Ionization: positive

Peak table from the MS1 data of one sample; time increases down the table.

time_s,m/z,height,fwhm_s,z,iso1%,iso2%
1047,464.419,1.6e1,4,-,-,-
1047,772.749,1.4e1,4,-,-,-
1047,670.625,4.6e1,4,-,-,-
1047,637.628,4.5e1,5,-,-,-
1047,651.667,4.3e1,7,-,-,-
1047,684.621,3.5e1,3,-,-,-
1047,455.312,3.0e1,5,-,-,-
1047,532.487,2.7e1,5,-,-,-
1048,555.565,3.6e1,6,-,-,-
1048,735.751,2.1e1,8,-,-,-
1048,102.090,2.1e1,14,-,-,-
1048,567.561,4.7e1,43,-,-,-
1048,362.930,4.6e1,4,-,-,-
1048,686.656,4.5e1,6,-,-,-
1048,641.573,3.7e1,7,-,-,-
1048,525.518,3.2e1,16,-,-,-
1048,539.534,3.2e1,7,-,-,-
1048,598.525,2.9e1,4,-,-,-
1048,687.673,2.0e1,6,-,-,-
1048,236.981,1.7e1,4,-,-,-
1049,631.572,4.6e1,6,-,-,-
1049,645.604,4.3e1,5,-,-,-
1049,679.675,4.2e1,3,-,-,-
1049,730.699,4.1e1,13,-,-,-
1049,587.529,3.7e1,12,-,-,-
1049,508.474,3.7e1,3,-,-,-
1049,531.460,3.0e1,9,-,-,-
1049,506.462,2.6e1,14,-,-,-
1049,740.695,2.4e1,9,-,-,-
1049,530.844,2.3e1,4,-,-,-
1049,519.451,2.0e1,7,-,-,-
1049,355.284,1.9e1,3,-,-,-
1049,486.502,1.9e1,4,-,-,-
1049,609.600,5.4e1,8,-,-,-
1049,581.573,5.2e1,10,-,-,-
1049,637.640,4.8e1,8,-,-,-
1049,546.500,4.5e1,11,-,-,-
1049,601.538,4.2e1,10,-,-,-
1049,575.509,4.1e1,6,-,-,-
1049,613.546,3.6e1,6,-,-,-
1049,544.474,2.3e1,6,-,-,-
1049,702.851,2.1e1,4,-,-,-
1049,513.523,1.3e1,5,-,-,-
1050,537.520,3.4e1,3,-,-,-
1050,494.457,3.3e1,6,-,-,-
1050,537.918,3.3e1,3,-,-,-
1050,667.572,2.5e1,6,-,-,-
1050,611.519,2.5e1,10,-,-,-
1050,639.536,2.3e1,5,-,-,-
1050,507.454,2.1e1,8,-,-,-
1050,656.600,4.4e1,8,-,-,-
1050,229.140,4.1e1,7,-,-,-
1050,532.481,2.8e1,7,-,-,-
1050,511.494,2.2e1,4,-,-,-
1050,685.647,2.0e1,6,-,-,-
1050,217.103,1.8e1,3,-,-,-
1051,647.622,4.5e1,19,-,-,-
1051,338.342,3.9e1,13,-,-,-
1051,665.655,3.9e1,2,-,-,-
1051,673.631,3.2e1,7,-,-,-
1051,583.598,2.9e1,3,-,-,-
1051,703.695,2.9e1,3,-,-,-
1051,585.497,2.8e1,5,-,-,-
1051,682.611,2.5e1,5,-,-,-
1051,563.526,4.8e1,4,-,-,-
1051,565.545,4.3e1,8,-,-,-
1051,659.610,4.2e1,7,-,-,-
1051,629.565,4.1e1,5,-,-,-
1051,556.574,3.5e1,5,-,-,-
1051,304.975,3.3e1,5,-,-,-
1051,521.483,3.0e1,5,-,-,-
1051,487.371,2.9e1,9,-,-,-
1051,571.487,2.8e1,6,-,-,-
1051,673.888,2.1e1,2,-,-,-
1051,701.689,1.8e1,4,-,-,-
1052,600.536,5.3e1,4,-,-,-
1052,677.658,4.1e1,7,-,-,-
1052,182.187,3.4e1,7,-,-,-
1052,215.125,3.4e1,5,-,-,-
1052,703.675,2.8e1,4,-,-,-
1052,527.525,2.1e1,4,-,-,-
1052,359.236,1.4e1,4,-,-,-
1052,651.651,4.5e1,6,-,-,-
1052,700.659,4.4e1,7,-,-,-
1052,598.619,4.3e1,8,-,-,-
1052,714.682,3.5e1,4,-,-,-
1052,655.594,3.0e1,9,-,-,-
1052,518.464,2.5e1,7,-,-,-
1052,504.445,2.2e1,7,-,-,-
1052,393.304,1.4e1,10,-,-,-
1053,661.635,5.0e1,3,-,-,-
1053,553.538,3.9e1,9,-,-,-
1053,575.528,3.8e1,8,-,-,-
1053,587.519,3.5e1,6,-,-,-
1053,586.525,3.4e1,5,-,-,-
1053,559.489,2.5e1,8,-,-,-
1053,745.741,1.5e1,4,-,-,-
1053,603.557,5.4e1,18,-,-,-
1053,621.604,4.9e1,9,-,-,-
1053,686.644,4.9e1,5,-,-,-
1053,635.628,4.6e1,3,-,-,-
1053,546.488,3.6e1,3,-,-,-
1053,508.481,3.0e1,12,-,-,-
1053,482.470,1.7e1,7,-,-,-
1053,705.842,1.5e1,7,-,-,-
1053,365.890,1.3e1,5,-,-,-
1054,591.560,5.1e1,9,-,-,-
1054,712.671,3.4e1,8,-,-,-
1054,611.630,3.3e1,6,-,-,-
1054,112.086,2.0e1,6,-,-,-
1054,331.213,1.8e1,6,-,-,-
1054,484.475,1.2e1,7,-,-,-
1054,548.520,4.9e1,10,-,-,-
1054,698.654,3.7e1,9,-,-,-
1054,614.562,3.5e1,3,-,-,-
1054,535.497,3.1e1,11,-,-,-
1054,517.435,1.7e1,3,-,-,-
1055,670.626,4.9e1,5,-,-,-
1055,597.605,4.3e1,8,-,-,-
1055,541.552,2.2e1,5,-,-,-
1055,217.106,1.8e1,4,-,-,-
1055,427.305,1.7e1,5,-,-,-
1055,136.026,1.4e1,4,-,-,-
1055,593.579,5.4e1,7,-,-,-
1055,522.504,3.5e1,4,-,-,-
1055,583.598,2.9e1,5,-,-,-
1055,496.476,2.6e1,7,-,-,-
1055,506.467,1.9e1,5,-,-,-
1055,528.539,1.9e1,6,-,-,-
1056,102.127,4.9e1,10,-,-,-
1056,720.706,3.7e1,5,-,-,-
1056,100.112,3.4e1,4,-,-,-
1056,182.193,3.3e1,5,-,-,-
1056,186.151,3.1e1,6,-,-,-
1056,671.603,2.9e1,4,-,-,-
1056,462.850,2.8e1,7,-,-,-
1056,613.534,2.8e1,6,-,-,-
1056,197.975,2.1e1,3,-,-,-
1056,722.907,1.6e1,5,-,-,-
1056,105.953,4.3e1,4,-,-,-
1056,326.879,3.3e1,3,-,-,-
1056,569.844,2.4e1,5,-,-,-
1056,414.271,1.2e1,5,-,-,-
1057,273.169,4.7e1,10,-,-,-
1057,229.143,3.6e1,10,-,-,-
1057,748.759,2.8e1,4,-,-,-
1057,554.556,5.3e1,5,-,-,-
1057,510.509,2.4e1,4,-,-,-
1057,722.415,2.1e1,5,-,-,-
1058,129.988,5.3e1,31,-,-,-
1058,579.554,4.9e1,5,-,-,-
1058,686.648,4.8e1,6,-,-,-
1058,663.652,4.3e1,7,-,-,-
1058,587.516,3.6e1,10,-,-,-
1058,1222.726,3.1e1,4,-,-,-
1058,598.825,2.2e1,6,-,-,-
1058,740.694,2.0e1,7,-,-,-
1058,1021.652,5.1e1,7,-,-,-
1058,401.932,5.0e1,14,-,-,-
1058,441.301,4.8e1,4,-,-,-
1058,530.835,3.4e1,22,-,-,-
1058,614.545,3.1e1,4,-,-,-
1058,841.801,3.0e1,7,-,-,-
1058,773.802,2.9e1,7,-,-,-
1058,667.681,2.6e1,5,-,-,-
1058,431.918,2.5e1,4,-,-,-
1058,711.648,1.4e1,5,-,-,-
1059,694.664,4.9e1,4,-,-,-
1059,1074.741,4.9e1,10,-,-,-
1059,413.271,3.9e1,8,-,-,-
1059,622.443,3.6e1,6,-,-,-
1059,597.616,3.4e1,6,-,-,-
1059,909.783,2.9e1,13,-,-,-
1059,640.589,3.6e1,4,-,-,-
1060,945.825,4.8e1,5,-,-,-
1060,609.467,4.4e1,4,-,-,-
1060,1022.660,3.9e1,3,-,-,-
1060,1149.788,3.5e1,4,-,-,-
1060,635.867,3.1e1,4,-,-,-
1060,553.554,2.7e1,4,-,-,-
1060,1482.683,2.7e1,3,-,-,-
1060,748.736,2.3e1,3,-,-,-
1060,1024.716,1.6e1,3,-,-,-
1060,492.454,1.5e1,4,-,-,-
1060,1382.708,3.7e1,7,-,-,-
1060,732.719,3.6e1,5,-,-,-
1060,615.561,3.5e1,9,-,-,-
1060,1414.680,3.1e1,10,-,-,-
1060,567.884,2.7e1,10,-,-,-
1060,703.686,2.3e1,7,-,-,-
1061,1013.824,4.5e1,10,-,-,-
1061,627.566,4.0e1,5,-,-,-
1061,1210.722,3.8e1,8,-,-,-
1061,1450.720,3.2e1,5,-,-,-
1061,710.668,3.0e1,5,-,-,-
1061,1215.753,2.0e1,3,-,-,-
1061,1411.685,1.7e1,5,-,-,-
1061,1314.751,5.3e1,8,-,-,-
1061,704.686,4.7e1,6,-,-,-
1061,666.807,4.4e1,8,-,-,-
